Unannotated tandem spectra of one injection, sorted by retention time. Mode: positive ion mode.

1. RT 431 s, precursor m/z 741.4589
picco 198.083: 100 / picco 226.954: 84 / picco 237.105: 78 / picco 323.156: 76 / picco 339.140: 69

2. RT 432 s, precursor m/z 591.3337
picco 301.154: 100 / picco 180.101: 34 / picco 302.158: 20 / picco 303.169: 20 / picco 466.232: 9 / picco 299.139: 8 / picco 467.239: 5 / picco 304.172: 4

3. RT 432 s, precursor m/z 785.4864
picco 123.041: 100 / picco 783.416: 86 / picco 123.083: 84 / picco 781.522: 79 / picco 132.992: 68 / picco 249.115: 67 / picco 439.207: 66

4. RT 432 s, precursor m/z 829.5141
picco 253.108: 100 / picco 337.161: 64 / picco 374.823: 57

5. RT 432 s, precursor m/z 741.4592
picco 737.509: 100 / picco 738.507: 90 / picco 213.048: 70 / picco 193.087: 65 / picco 291.122: 65 / picco 271.116: 64 / picco 399.226: 64

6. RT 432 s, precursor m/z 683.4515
picco 123.039: 100 / picco 209.077: 90 / picco 564.367: 75 / picco 681.342: 67 / picco 277.155: 66

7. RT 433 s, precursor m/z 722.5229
picco 719.397: 100 / picco 291.231: 34 / picco 133.087: 30 / picco 128.952: 28 / picco 722.523: 25 / picco 247.202: 23 / picco 89.059: 22 / picco 262.926: 22 / picco 720.428: 21 / picco 165.090: 20 / picco 720.384: 19

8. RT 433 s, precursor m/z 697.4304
picco 123.043: 100 / picco 196.070: 77 / picco 355.184: 65 / picco 321.164: 61 / picco 352.910: 59

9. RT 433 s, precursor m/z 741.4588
picco 123.040: 100 / picco 216.919: 88 / picco 336.921: 61 / picco 295.114: 60 / picco 253.144: 58 / picco 201.013: 55 / picco 235.123: 55

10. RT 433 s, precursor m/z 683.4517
picco 237.114: 100 / picco 197.080: 95 / picco 327.259: 94

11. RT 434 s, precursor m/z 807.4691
picco 291.229: 100 / picco 251.125: 85 / picco 177.112: 80 / picco 309.133: 76 / picco 430.856: 68

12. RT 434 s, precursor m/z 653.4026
picco 139.073: 100 / picco 321.169: 86 / picco 216.925: 80 / picco 451.193: 80 / picco 283.116: 76 / picco 153.096: 75

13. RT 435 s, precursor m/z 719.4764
picco 103.038: 100 / picco 133.085: 57 / picco 291.236: 48 / picco 87.040: 29 / picco 292.236: 28 / picco 211.092: 28 / picco 365.158: 28 / picco 149.092: 27 / picco 293.157: 27

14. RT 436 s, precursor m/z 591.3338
picco 301.154: 100 / picco 180.101: 40 / picco 302.156: 21 / picco 303.167: 14 / picco 466.232: 10 / picco 304.172: 5

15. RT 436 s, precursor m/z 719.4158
picco 123.040: 100 / picco 291.231: 54 / picco 247.204: 54 / picco 335.140: 53 / picco 237.105: 49 / picco 460.375: 44 / picco 209.075: 40 / picco 175.093: 38 / picco 543.192: 38

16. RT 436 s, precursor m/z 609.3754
picco 313.153: 100 / picco 325.151: 79 / picco 202.081: 33 / picco 123.040: 16 / picco 311.148: 16 / picco 200.949: 15 / picco 326.167: 14 / picco 147.060: 11 / picco 270.866: 10 / picco 314.158: 10 / picco 552.360: 9 / picco 369.200: 9

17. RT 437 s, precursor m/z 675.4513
picco 103.039: 100 / picco 121.064: 73 / picco 291.231: 53 / picco 265.144: 37 / picco 133.087: 35 / picco 336.923: 33 / picco 131.068: 32 / picco 248.210: 32 / picco 293.114: 30 / picco 179.106: 30 / picco 216.921: 28

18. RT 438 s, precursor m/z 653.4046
picco 595.377: 100 / picco 596.391: 26

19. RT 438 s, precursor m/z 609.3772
picco 202.082: 100 / picco 313.154: 88 / picco 325.152: 55 / picco 606.425: 24 / picco 552.347: 19 / picco 323.142: 17 / picco 551.358: 17 / picco 523.255: 16 / picco 311.131: 14 / picco 222.136: 14 / picco 195.057: 13 / picco 309.131: 13 / picco 253.106: 13 / picco 193.082: 12 / picco 234.136: 12 / picco 269.142: 11

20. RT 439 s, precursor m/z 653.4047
picco 595.382: 100 / picco 596.388: 70 / picco 650.459: 40 / picco 237.120: 37 / picco 123.040: 36 / picco 205.087: 36 / picco 280.177: 35 / picco 253.138: 34 / picco 242.951: 33 / picco 576.919: 33 / picco 354.901: 30

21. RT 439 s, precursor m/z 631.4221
picco 247.206: 100 / picco 291.225: 98 / picco 87.047: 90 / picco 224.069: 82 / picco 131.072: 79 / picco 181.083: 73 / picco 103.039: 68 / picco 179.105: 68 / picco 292.228: 63

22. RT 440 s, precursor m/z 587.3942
picco 301.155: 100 / picco 180.101: 48 / picco 303.172: 25 / picco 302.159: 12 / picco 87.043: 11 / picco 466.239: 7 / picco 291.233: 7 / picco 137.057: 7 / picco 247.200: 6 / picco 181.106: 6 / picco 558.012: 6 / picco 103.038: 6 / picco 179.098: 4

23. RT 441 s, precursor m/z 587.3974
picco 301.153: 100 / picco 180.102: 39 / picco 303.170: 19 / picco 466.234: 7 / picco 302.157: 6 / picco 247.202: 4 / picco 103.040: 4

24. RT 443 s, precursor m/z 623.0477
picco 540.007: 100 / picco 477.991: 41 / picco 558.016: 27 / picco 475.992: 25 / picco 455.986: 22 / picco 393.968: 17 / picco 415.970: 14 / picco 413.977: 11 / picco 351.961: 10 / picco 331.953: 10 / picco 541.009: 9 / picco 457.975: 6 / picco 269.938: 6 / picco 353.957: 6 / picco 478.995: 5 / picco 416.957: 5 / picco 477.001: 5 / picco 291.939: 5

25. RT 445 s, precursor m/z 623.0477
picco 540.007: 100 / picco 477.990: 39 / picco 558.019: 32 / picco 475.993: 19 / picco 455.987: 18 / picco 413.976: 17 / picco 541.009: 14 / picco 393.972: 13 / picco 415.973: 12 / picco 351.962: 8 / picco 289.944: 6 / picco 457.984: 5 / picco 125.991: 5 / picco 331.955: 5

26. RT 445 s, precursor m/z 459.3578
picco 165.090: 100 / picco 166.093: 14 / picco 457.370: 10

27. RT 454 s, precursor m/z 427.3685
picco 165.091: 100 / picco 137.096: 13 / picco 166.093: 12 / picco 179.067: 7 / picco 111.080: 7 / picco 181.081: 7 / picco 82.943: 7 / picco 122.072: 6 / picco 294.134: 6 / picco 85.064: 6 / picco 179.107: 6 / picco 95.084: 5 / picco 109.103: 5 / picco 90.977: 5

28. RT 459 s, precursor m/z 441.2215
picco 165.090: 100 / picco 423.362: 21 / picco 163.150: 19 / picco 203.178: 17 / picco 175.151: 16 / picco 189.165: 11 / picco 221.188: 11 / picco 135.115: 8 / picco 149.132: 8 / picco 187.147: 7 / picco 383.332: 7 / picco 133.101: 7 / picco 247.205: 7 / picco 93.069: 6 / picco 123.043: 6 / picco 177.163: 6 / picco 230.197: 6 / picco 243.211: 6

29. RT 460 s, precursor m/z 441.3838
picco 165.090: 100 / picco 161.130: 12 / picco 135.116: 12 / picco 95.086: 11 / picco 203.177: 10 / picco 175.145: 9 / picco 109.100: 8 / picco 133.100: 8 / picco 119.086: 8 / picco 229.193: 8 / picco 123.116: 7 / picco 123.081: 7 / picco 131.086: 6 / picco 107.084: 6 / picco 159.116: 6 / picco 147.115: 5 / picco 163.148: 5 / picco 189.163: 5

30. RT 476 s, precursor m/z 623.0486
picco 540.005: 100 / picco 558.015: 46 / picco 477.990: 39 / picco 475.994: 21 / picco 415.970: 19 / picco 393.970: 17 / picco 413.976: 16 / picco 541.006: 15 / picco 331.953: 14 / picco 455.989: 13 / picco 352.940: 6 / picco 457.982: 6 / picco 395.970: 6 / picco 125.991: 5 / picco 287.947: 5 / picco 351.958: 5 / picco 476.990: 5 / picco 371.965: 5

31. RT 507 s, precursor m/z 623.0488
picco 540.004: 100 / picco 477.989: 27 / picco 558.020: 26 / picco 475.994: 19 / picco 415.969: 17 / picco 455.986: 16 / picco 393.968: 14 / picco 541.009: 10 / picco 331.951: 9 / picco 413.979: 8 / picco 351.960: 7 / picco 289.941: 5 / picco 290.930: 4

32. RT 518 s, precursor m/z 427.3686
picco 165.090: 100 / picco 205.123: 20 / picco 179.069: 14 / picco 137.093: 12 / picco 184.893: 10 / picco 166.094: 9 / picco 163.110: 9 / picco 121.101: 9 / picco 177.090: 8 / picco 149.093: 8 / picco 175.075: 7 / picco 190.093: 6 / picco 219.135: 6 / picco 189.087: 6 / picco 162.995: 6 / picco 175.113: 6 / picco 173.130: 5 / picco 163.070: 5

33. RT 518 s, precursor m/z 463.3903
picco 165.090: 100 / picco 205.120: 27 / picco 177.091: 24 / picco 203.106: 17 / picco 427.361: 12 / picco 191.108: 12 / picco 166.095: 11 / picco 217.122: 11 / picco 149.095: 10 / picco 109.102: 10 / picco 403.319: 8 / picco 69.069: 8 / picco 185.132: 7 / picco 231.133: 6 / picco 359.299: 6 / picco 201.125: 6 / picco 163.111: 5 / picco 139.075: 5

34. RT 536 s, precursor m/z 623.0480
picco 540.005: 100 / picco 558.018: 31 / picco 477.987: 29 / picco 475.992: 19 / picco 455.986: 18 / picco 393.971: 14 / picco 415.972: 13 / picco 541.010: 11 / picco 413.976: 10 / picco 457.983: 9 / picco 289.942: 7 / picco 395.967: 7 / picco 542.013: 7 / picco 331.955: 6 / picco 373.954: 6 / picco 291.939: 5 / picco 123.040: 5 / picco 274.925: 4

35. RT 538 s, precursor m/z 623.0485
picco 540.006: 100 / picco 477.991: 35 / picco 558.019: 28 / picco 475.993: 22 / picco 393.969: 22 / picco 455.989: 20 / picco 415.971: 16 / picco 541.007: 13 / picco 331.952: 11 / picco 413.975: 10 / picco 289.941: 9 / picco 371.968: 6 / picco 274.928: 5 / picco 395.962: 4

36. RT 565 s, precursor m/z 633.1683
picco 223.062: 100 / picco 184.888: 99 / picco 226.949: 89 / picco 295.150: 81 / picco 275.167: 78 / picco 337.158: 75 / picco 158.960: 72 / picco 223.096: 72 / picco 375.331: 67 / picco 205.079: 66 / picco 631.532: 64 / picco 149.097: 63 / picco 251.130: 63 / picco 271.119: 63 / picco 346.783: 63 / picco 294.864: 62 / picco 365.153: 61 / picco 90.979: 58

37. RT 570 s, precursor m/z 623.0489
picco 540.006: 100 / picco 477.988: 36 / picco 558.017: 25 / picco 475.995: 17 / picco 393.972: 14 / picco 540.997: 11 / picco 455.987: 10 / picco 415.976: 10 / picco 216.920: 7 / picco 331.954: 7 / picco 391.975: 6 / picco 413.973: 6 / picco 226.949: 6 / picco 287.949: 6 / picco 363.175: 5 / picco 181.086: 5 / picco 395.964: 5 / picco 373.968: 5

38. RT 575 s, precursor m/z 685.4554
picco 216.921: 100 / picco 251.127: 100 / picco 195.099: 83 / picco 158.964: 79 / picco 226.947: 68 / picco 221.113: 63 / picco 90.975: 54 / picco 242.843: 54 / picco 162.998: 53 / picco 293.128: 53 / picco 353.159: 47 / picco 97.063: 47 / picco 323.142: 46 / picco 329.159: 43

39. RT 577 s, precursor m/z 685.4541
picco 226.950: 100 / picco 237.105: 88 / picco 137.056: 78 / picco 295.151: 65 / picco 123.038: 44 / picco 251.123: 39 / picco 193.081: 37 / picco 423.225: 37 / picco 200.950: 37 / picco 216.925: 36 / picco 139.033: 35 / picco 252.874: 35 / picco 267.121: 35 / picco 90.977: 34 / picco 345.231: 34 / picco 180.075: 33 / picco 223.096: 33 / picco 335.156: 32

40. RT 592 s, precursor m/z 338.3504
picco 83.085: 100 / picco 97.101: 82 / picco 69.070: 79 / picco 93.069: 65 / picco 95.085: 64 / picco 107.085: 55 / picco 81.070: 51 / picco 97.064: 50 / picco 100.075: 46 / picco 121.101: 45 / picco 114.091: 43 / picco 111.080: 39 / picco 109.101: 34 / picco 135.116: 33 / picco 79.054: 32 / picco 149.132: 27 / picco 71.085: 27 / picco 86.060: 26

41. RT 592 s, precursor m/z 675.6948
picco 338.341: 100 / picco 321.315: 30 / picco 339.345: 27 / picco 303.304: 16 / picco 322.319: 8 / picco 254.248: 6 / picco 97.100: 6 / picco 121.100: 5 / picco 125.095: 5 / picco 128.108: 4 / picco 240.232: 4

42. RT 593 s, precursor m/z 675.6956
picco 338.341: 100 / picco 339.345: 24 / picco 321.314: 24 / picco 303.302: 13 / picco 111.116: 11 / picco 97.101: 9 / picco 322.317: 8 / picco 149.132: 7 / picco 114.091: 7 / picco 142.123: 7 / picco 200.952: 6 / picco 123.041: 5 / picco 177.166: 5 / picco 163.148: 5 / picco 340.346: 5 / picco 125.133: 5 / picco 304.306: 4

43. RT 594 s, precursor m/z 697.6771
picco 360.323: 100 / picco 361.327: 47 / picco 226.954: 12 / picco 695.366: 9 / picco 193.082: 9 / picco 218.919: 7 / picco 197.082: 7 / picco 216.923: 6 / picco 239.118: 6 / picco 253.101: 6 / picco 362.332: 5 / picco 267.119: 5 / picco 309.166: 5 / picco 195.101: 5 / picco 251.123: 5 / picco 694.382: 5 / picco 227.959: 5 / picco 293.137: 4

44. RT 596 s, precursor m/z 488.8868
picco 216.924: 100 / picco 226.951: 99 / picco 218.921: 38 / picco 90.977: 34 / picco 284.817: 32 / picco 158.964: 32 / picco 486.406: 30 / picco 123.042: 28 / picco 267.125: 24 / picco 323.146: 24 / picco 354.897: 23 / picco 487.261: 23 / picco 265.140: 20 / picco 211.094: 19 / picco 352.793: 18 / picco 352.823: 16

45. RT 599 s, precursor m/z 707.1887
picco 200.950: 100 / picco 336.923: 95 / picco 207.098: 80 / picco 226.949: 79 / picco 193.087: 78 / picco 351.210: 65 / picco 365.195: 64 / picco 263.128: 61 / picco 267.122: 60 / picco 619.324: 58 / picco 265.102: 55 / picco 195.098: 54 / picco 367.171: 54 / picco 539.287: 54 / picco 123.042: 54 / picco 197.075: 54 / picco 239.089: 53 / picco 405.256: 51

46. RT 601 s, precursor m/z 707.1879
picco 123.043: 100 / picco 200.950: 95 / picco 226.950: 73 / picco 137.058: 67 / picco 367.165: 50 / picco 80.948: 47 / picco 196.109: 44 / picco 336.921: 42 / picco 337.166: 40 / picco 446.815: 40 / picco 306.914: 39 / picco 203.142: 37 / picco 323.153: 35 / picco 704.367: 34 / picco 267.126: 33 / picco 503.415: 33

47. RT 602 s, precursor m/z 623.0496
picco 540.008: 100 / picco 477.992: 46 / picco 558.019: 38 / picco 455.984: 34 / picco 541.005: 15 / picco 226.952: 14 / picco 158.961: 13 / picco 475.995: 13 / picco 90.977: 10 / picco 137.058: 10 / picco 237.108: 9 / picco 393.969: 9 / picco 377.187: 9 / picco 216.921: 8 / picco 373.962: 8 / picco 223.090: 8 / picco 496.002: 8 / picco 559.023: 7

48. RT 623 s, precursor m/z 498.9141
picco 226.950: 100 / picco 158.963: 45 / picco 90.976: 19 / picco 123.040: 19 / picco 195.099: 17 / picco 181.083: 13 / picco 367.172: 13 / picco 497.274: 13 / picco 497.230: 12 / picco 252.879: 11 / picco 293.135: 9 / picco 237.106: 8 / picco 221.110: 8 / picco 311.150: 7 / picco 223.094: 7 / picco 496.263: 6 / picco 137.060: 6 / picco 177.086: 6

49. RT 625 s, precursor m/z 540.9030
picco 200.951: 100 / picco 539.278: 30 / picco 336.928: 23 / picco 123.041: 20 / picco 283.115: 14 / picco 409.224: 12 / picco 158.962: 11 / picco 197.076: 11 / picco 237.110: 11 / picco 216.923: 11 / picco 295.150: 11 / picco 538.249: 9 / picco 226.950: 9 / picco 253.105: 9 / picco 311.143: 9 / picco 299.110: 8 / picco 538.294: 7 / picco 179.066: 6

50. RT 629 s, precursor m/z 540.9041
picco 200.951: 100 / picco 336.924: 28 / picco 539.284: 23 / picco 226.951: 18 / picco 123.041: 16 / picco 137.057: 15 / picco 221.114: 11 / picco 351.182: 11 / picco 158.963: 9 / picco 197.075: 9 / picco 179.065: 9 / picco 181.084: 9 / picco 163.073: 8 / picco 293.138: 8 / picco 295.151: 8 / picco 309.128: 8 / picco 323.147: 7 / picco 235.090: 7

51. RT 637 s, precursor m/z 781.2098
picco 216.921: 100 / picco 226.951: 90 / picco 158.965: 39 / picco 137.056: 30 / picco 200.952: 29 / picco 430.908: 27 / picco 442.871: 27 / picco 237.113: 27 / picco 378.907: 26 / picco 179.106: 25 / picco 326.902: 25 / picco 506.875: 25 / picco 337.163: 23 / picco 231.055: 22 / picco 442.219: 22 / picco 778.581: 22 / picco 298.970: 21 / picco 253.140: 21

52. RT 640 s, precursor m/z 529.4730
picco 90.977: 100 / picco 158.962: 86 / picco 123.040: 53 / picco 200.951: 43 / picco 527.437: 35 / picco 397.183: 32 / picco 137.055: 31 / picco 226.947: 25 / picco 195.103: 22 / picco 237.106: 19 / picco 192.923: 18 / picco 295.147: 17 / picco 279.114: 17 / picco 222.125: 16 / picco 167.069: 15

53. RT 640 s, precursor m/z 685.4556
picco 226.952: 100 / picco 216.924: 70 / picco 123.040: 65 / picco 237.109: 41 / picco 218.921: 37 / picco 223.094: 33 / picco 253.102: 32 / picco 351.178: 30 / picco 683.549: 26 / picco 274.872: 24 / picco 293.137: 23 / picco 683.335: 23 / picco 153.050: 23 / picco 80.948: 20 / picco 628.538: 20 / picco 284.908: 20 / picco 597.518: 19 / picco 682.350: 18

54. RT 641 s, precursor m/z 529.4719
picco 158.962: 100 / picco 226.948: 57 / picco 90.977: 51 / picco 193.084: 34 / picco 527.448: 31 / picco 123.041: 30 / picco 181.082: 30 / picco 132.987: 27 / picco 200.953: 26 / picco 197.079: 22 / picco 237.110: 17 / picco 195.096: 17 / picco 251.126: 17 / picco 137.056: 16 / picco 184.885: 15 / picco 323.149: 15 / picco 162.996: 14 / picco 265.105: 13

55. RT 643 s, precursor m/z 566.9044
picco 226.952: 100 / picco 362.928: 16 / picco 123.040: 15 / picco 137.057: 14 / picco 158.965: 12 / picco 216.922: 11 / picco 237.110: 9 / picco 565.259: 8 / picco 193.086: 8 / picco 197.078: 7 / picco 227.952: 7 / picco 181.081: 7 / picco 221.119: 6 / picco 337.156: 6 / picco 565.332: 5 / picco 267.121: 5 / picco 323.147: 5 / picco 235.131: 5

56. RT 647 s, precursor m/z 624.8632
picco 622.029: 100 / picco 623.032: 15 / picco 540.007: 13 / picco 226.950: 7 / picco 123.040: 4

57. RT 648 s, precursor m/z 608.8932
picco 200.952: 100 / picco 336.926: 16 / picco 158.960: 16 / picco 226.950: 13 / picco 179.066: 12 / picco 216.921: 11 / picco 607.327: 10 / picco 251.128: 9 / picco 211.092: 9 / picco 123.044: 9 / picco 249.105: 8 / picco 295.149: 8 / picco 279.164: 8 / picco 291.170: 8 / picco 353.160: 7 / picco 487.415: 7 / picco 235.128: 7 / picco 209.078: 6

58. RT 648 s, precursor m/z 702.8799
picco 226.951: 100 / picco 158.966: 26 / picco 200.951: 13 / picco 643.508: 13 / picco 311.149: 9 / picco 362.946: 8 / picco 209.077: 7 / picco 269.135: 7 / picco 90.977: 7 / picco 195.098: 6 / picco 373.308: 6 / picco 119.005: 6 / picco 249.148: 6 / picco 279.120: 5 / picco 701.364: 5 / picco 374.167: 5 / picco 183.069: 5 / picco 308.160: 5

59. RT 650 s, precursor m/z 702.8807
picco 226.952: 100 / picco 362.926: 27 / picco 294.938: 14 / picco 216.923: 13 / picco 123.042: 13 / picco 200.949: 13 / picco 701.346: 11 / picco 90.975: 10 / picco 193.082: 10 / picco 473.390: 8 / picco 158.963: 7 / picco 201.049: 7 / picco 699.630: 7 / picco 228.956: 7 / picco 137.054: 6 / picco 255.119: 6 / picco 613.518: 6 / picco 293.131: 6

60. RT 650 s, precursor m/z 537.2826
picco 282.278: 100 / picco 200.951: 48 / picco 299.306: 24 / picco 123.042: 18 / picco 281.294: 13 / picco 181.081: 13 / picco 251.124: 13 / picco 237.111: 12 / picco 90.977: 12 / picco 216.920: 10 / picco 349.199: 10 / picco 363.786: 9 / picco 477.263: 9 / picco 408.784: 9 / picco 179.069: 8 / picco 355.098: 8 / picco 253.145: 8 / picco 283.285: 8

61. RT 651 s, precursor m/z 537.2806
picco 282.279: 100 / picco 200.952: 43 / picco 90.975: 14 / picco 283.278: 13 / picco 299.306: 13 / picco 381.806: 9 / picco 426.800: 9 / picco 281.291: 8 / picco 123.044: 8 / picco 336.799: 8 / picco 318.797: 7 / picco 235.132: 7 / picco 251.124: 7 / picco 219.097: 7 / picco 132.986: 6 / picco 162.995: 6 / picco 237.108: 5 / picco 158.965: 5

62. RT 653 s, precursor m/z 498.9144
picco 226.951: 100 / picco 158.964: 49 / picco 123.041: 15 / picco 90.975: 14 / picco 181.085: 12 / picco 497.241: 7 / picco 227.953: 5 / picco 267.120: 5 / picco 137.056: 5 / picco 497.278: 5 / picco 235.089: 4 / picco 362.923: 4 / picco 295.148: 4 / picco 235.129: 4

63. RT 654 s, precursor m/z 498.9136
picco 226.951: 100 / picco 158.964: 58 / picco 90.976: 26 / picco 123.041: 12 / picco 253.103: 12 / picco 83.060: 11 / picco 497.234: 11 / picco 497.267: 9 / picco 181.082: 9 / picco 237.106: 8 / picco 235.134: 7 / picco 137.055: 7 / picco 295.154: 7 / picco 369.178: 7 / picco 197.076: 6 / picco 209.077: 6 / picco 251.121: 5 / picco 238.110: 5

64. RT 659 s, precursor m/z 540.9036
picco 200.952: 100 / picco 336.926: 31 / picco 237.108: 17 / picco 539.280: 16 / picco 539.319: 11 / picco 282.275: 11 / picco 238.113: 9 / picco 268.935: 9 / picco 295.134: 9 / picco 307.153: 8 / picco 281.296: 8 / picco 299.303: 8 / picco 351.181: 8 / picco 197.078: 8 / picco 226.950: 7 / picco 163.070: 7 / picco 209.124: 7 / picco 311.142: 7

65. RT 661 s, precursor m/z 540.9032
picco 200.953: 100 / picco 282.280: 39 / picco 123.041: 23 / picco 195.098: 19 / picco 251.125: 19 / picco 311.294: 15 / picco 295.153: 12 / picco 237.109: 11 / picco 283.280: 11 / picco 353.155: 11 / picco 351.168: 10 / picco 223.096: 9 / picco 537.308: 9 / picco 219.094: 9 / picco 538.258: 9 / picco 281.295: 8 / picco 181.126: 8 / picco 193.082: 7

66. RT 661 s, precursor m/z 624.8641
picco 622.028: 100 / picco 623.033: 22 / picco 540.008: 11 / picco 226.951: 7 / picco 158.964: 5

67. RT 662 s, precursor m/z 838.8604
picco 226.951: 100 / picco 430.915: 50 / picco 362.923: 46 / picco 498.899: 17 / picco 294.939: 14 / picco 218.920: 12 / picco 363.933: 12 / picco 420.882: 10 / picco 459.207: 9 / picco 634.871: 9 / picco 216.919: 8 / picco 835.442: 8 / picco 197.079: 8 / picco 409.205: 8 / picco 237.105: 8 / picco 223.137: 7 / picco 200.950: 7 / picco 267.113: 7

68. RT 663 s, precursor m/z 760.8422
picco 226.951: 100 / picco 216.921: 37 / picco 420.886: 23 / picco 362.929: 19 / picco 352.900: 16 / picco 158.963: 15 / picco 123.041: 13 / picco 327.138: 9 / picco 430.920: 8 / picco 282.886: 8 / picco 341.157: 8 / picco 200.950: 8 / picco 235.125: 7 / picco 545.427: 7 / picco 197.079: 6 / picco 193.082: 6 / picco 211.097: 6 / picco 757.380: 6

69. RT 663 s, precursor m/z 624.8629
picco 622.027: 100 / picco 623.032: 21 / picco 226.953: 12 / picco 540.004: 9 / picco 216.923: 9

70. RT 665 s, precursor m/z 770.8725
picco 226.950: 100 / picco 362.924: 25 / picco 430.915: 19 / picco 216.923: 13 / picco 123.043: 11 / picco 158.961: 10 / picco 253.097: 8 / picco 200.949: 8 / picco 311.147: 8 / picco 223.094: 8 / picco 237.117: 7 / picco 767.714: 7 / picco 90.978: 7 / picco 198.954: 6 / picco 218.919: 6 / picco 431.919: 6 / picco 768.558: 6 / picco 137.051: 6

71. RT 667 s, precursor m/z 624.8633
picco 622.028: 100 / picco 623.032: 22 / picco 226.950: 12 / picco 540.004: 12 / picco 200.951: 7 / picco 216.923: 7 / picco 558.022: 7

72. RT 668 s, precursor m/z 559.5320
picco 226.951: 100 / picco 158.964: 57 / picco 216.920: 45 / picco 557.490: 32 / picco 123.039: 26 / picco 218.921: 23 / picco 557.438: 19 / picco 283.114: 18 / picco 80.948: 16 / picco 557.404: 15 / picco 197.076: 15 / picco 327.152: 14 / picco 239.085: 14 / picco 181.083: 13 / picco 90.974: 13 / picco 251.118: 12 / picco 209.076: 11 / picco 309.170: 11

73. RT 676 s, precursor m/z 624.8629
picco 622.028: 100 / picco 623.031: 22 / picco 226.952: 15 / picco 540.005: 9 / picco 216.921: 7 / picco 158.962: 4

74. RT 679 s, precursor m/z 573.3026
picco 200.952: 100 / picco 123.040: 82 / picco 90.977: 65 / picco 162.997: 50 / picco 226.950: 49 / picco 137.057: 48 / picco 216.921: 47 / picco 237.110: 41 / picco 295.152: 38 / picco 571.508: 37 / picco 158.963: 33 / picco 211.093: 33 / picco 197.078: 33 / picco 193.084: 31 / picco 181.084: 30 / picco 64.978: 30 / picco 209.078: 30 / picco 571.475: 29

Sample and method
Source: Homo sapiens
Mass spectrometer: maXis
Clinical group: Crohn's disease
Material: feces
Study: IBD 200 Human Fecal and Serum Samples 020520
